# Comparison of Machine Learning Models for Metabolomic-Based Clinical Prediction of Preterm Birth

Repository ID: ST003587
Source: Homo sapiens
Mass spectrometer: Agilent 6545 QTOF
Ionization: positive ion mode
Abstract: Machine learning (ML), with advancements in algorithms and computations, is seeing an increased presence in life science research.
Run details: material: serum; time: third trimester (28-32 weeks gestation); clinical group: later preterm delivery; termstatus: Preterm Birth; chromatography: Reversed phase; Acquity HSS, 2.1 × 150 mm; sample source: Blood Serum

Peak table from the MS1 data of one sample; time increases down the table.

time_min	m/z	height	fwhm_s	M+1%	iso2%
5.68	235.131	4.4e2	3	-	-
5.69	128.106	7.6e2	3	-	-
5.69	115.964	4.4e2	15	-	-
5.70	142.122	7.4e2	7	-	-
5.70	181.120	5.4e2	4	-	-
5.71	239.161	6.5e2	8	-	-
5.72	91.504	4.4e2	17	-	-
5.72	207.159	1.3e3	4	-	-
5.74	333.143	2.1e3	4	-	-
5.74	247.153	5.3e2	2	-	-
5.74	267.156	4.9e2	4	-	-
5.74	139.112	1.1e3	4	-	-
5.74	263.125	8.3e2	8	-	-
5.74	192.066	5.2e2	3	-	-
5.75	176.070	6.7e2	3	-	-
5.75	78.997	6.6e2	17	-	-
5.75	250.140	5.5e2	4	-	-
5.75	157.122	5.4e2	4	-	-
5.75	307.151	4.5e2	15	-	-
5.76	299.144	6.2e2	5	-	-
5.76	463.250	5.0e2	8	-	-
5.77	245.174	3.3e3	3	14	-
5.77	151.070	1.2e3	3	-	-
5.77	135.117	6.0e2	3	-	-
5.77	315.176	5.3e2	4	-	-
5.77	253.140	1.1e3	6	-	-
5.77	153.128	1.1e3	4	-	-
5.77	227.164	7.3e2	3	-	-
5.77	263.184	5.2e2	3	-	-
5.77	155.047	4.8e2	3	-	-
5.78	355.126	7.8e2	4	-	-
5.78	126.549	5.6e2	3	-	-
5.79	210.112	2.8e3	2	13	-
5.79	98.984	1.8e3	4	-	-
5.79	155.107	4.4e2	4	-	-
5.79	109.101	5.6e2	6	-	-
5.80	537.323	2.6e3	8	26	-
5.80	227.125	2.1e3	3	-	-
5.80	357.187	3.1e3	6	14	-
5.81	265.104	8.3e2	3	-	-
